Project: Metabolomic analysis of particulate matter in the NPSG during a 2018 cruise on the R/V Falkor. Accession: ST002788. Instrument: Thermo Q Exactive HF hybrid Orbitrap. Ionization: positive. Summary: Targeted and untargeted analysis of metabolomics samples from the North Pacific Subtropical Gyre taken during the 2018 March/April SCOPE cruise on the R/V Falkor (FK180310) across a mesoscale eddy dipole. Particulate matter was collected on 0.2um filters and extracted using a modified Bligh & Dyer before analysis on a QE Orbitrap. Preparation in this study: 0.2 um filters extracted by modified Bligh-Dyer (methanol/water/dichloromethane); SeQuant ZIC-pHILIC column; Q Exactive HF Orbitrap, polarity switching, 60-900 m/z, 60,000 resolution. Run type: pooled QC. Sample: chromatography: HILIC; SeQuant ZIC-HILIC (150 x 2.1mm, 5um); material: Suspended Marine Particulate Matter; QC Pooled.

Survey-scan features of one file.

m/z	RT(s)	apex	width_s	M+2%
819.073	558	7.1e4	29	-
869.080	558	5.7e4	17	-
170.129	558	5.7e4	4	-
526.557	558	5.0e4	4	-
73.077	559	2.9e5	5	-
103.051	559	2.2e5	34	-
126.103	559	2.0e5	5	-
151.087	559	1.7e5	4	-
171.994	559	1.3e5	41	-
114.103	559	1.3e5	4	-
112.087	559	1.2e5	5	-
88.087	559	1.0e5	4	-
99.092	559	8.8e4	6	-
170.140	559	8.7e4	4	-
130.980	559	6.4e4	51	-
83.038	559	5.4e4	44	-
186.971	559	5.2e4	33	-
343.042	559	4.5e4	18	-
227.310	559	4.4e4	19	-
579.561	559	4.3e4	11	-
368.546	559	4.1e4	11	-
90.061	559	3.9e4	13	-
609.057	560	2.4e5	34	-
128.118	560	2.2e5	6	-
365.550	560	1.5e5	30	-
720.056	560	1.5e5	39	-
452.045	560	1.2e5	47	-
878.068	560	1.1e5	17	-
359.509	560	8.7e4	16	-
760.028	560	8.6e4	32	-
139.098	560	8.4e4	4	-
762.025	560	7.8e4	27	-
121.076	560	7.7e4	4	-
187.108	560	6.6e4	4	-
127.098	560	5.7e4	7	-
104.050	560	4.5e4	13	-
603.016	560	4.5e4	17	-
196.067	560	3.7e4	28	-
86.072	560	1.7e5	6	-
91.543	560	9.4e4	22	-
524.560	560	4.8e4	17	-
740.566	560	4.1e4	13	-
153.090	561	2.4e5	5	-
363.553	561	7.7e4	29	-
367.094	561	5.5e4	4	-
311.549	562	1.8e5	39	-
111.040	562	1.6e5	29	-
708.074	562	1.3e5	24	-
600.020	562	1.2e5	17	-
184.968	562	1.0e5	54	-
449.048	562	1.0e5	25	-
654.072	562	5.8e4	34	-
758.031	562	4.9e4	21	-
439.014	562	4.2e4	10	-
83.039	562	4.1e4	12	-
200.002	563	6.4e4	51	-
358.510	563	5.1e4	22	-
76.027	564	6.1e4	9	-
183.984	565	2.2e5	61	44
182.971	565	8.8e4	51	-
186.965	565	4.3e4	36	-
117.955	567	1.4e5	30	-
210.160	567	3.8e4	6	-
188.968	567	3.7e4	11	-
117.055	568	2.6e5	21	-
236.987	568	6.4e4	52	-
165.961	568	5.7e4	47	-
207.984	569	3.1e5	56	-
158.981	569	3.0e5	42	-
170.010	569	1.8e5	51	-
217.963	569	8.4e4	43	-
293.931	569	6.9e4	19	-
360.507	569	6.0e4	8	-
205.987	570	2.7e5	55	-
290.930	570	1.9e5	27	-
209.981	570	1.4e5	46	-
176.992	570	6.4e4	51	-
268.911	570	4.9e4	20	-
269.105	571	3.1e5	14	-
181.986	571	2.1e5	55	-
209.987	571	2.0e5	59	-
168.961	571	2.0e5	46	-
211.984	571	1.4e5	41	-
170.958	571	1.4e5	31	-
288.933	571	1.2e5	30	-
263.933	571	7.8e4	31	-
341.009	571	7.2e4	13	-
133.968	571	5.6e4	31	-
158.975	571	5.0e4	18	-
162.015	571	4.2e4	18	-
299.909	571	3.9e4	17	-
200.008	572	2.4e5	47	-
174.995	572	1.5e5	39	-
172.007	572	1.4e5	58	-
265.930	572	1.3e5	14	-
162.076	572	9.7e4	6	-
250.907	572	8.8e4	16	-
128.983	572	8.5e4	51	-
266.914	572	8.2e4	18	-
234.929	572	7.8e4	12	-
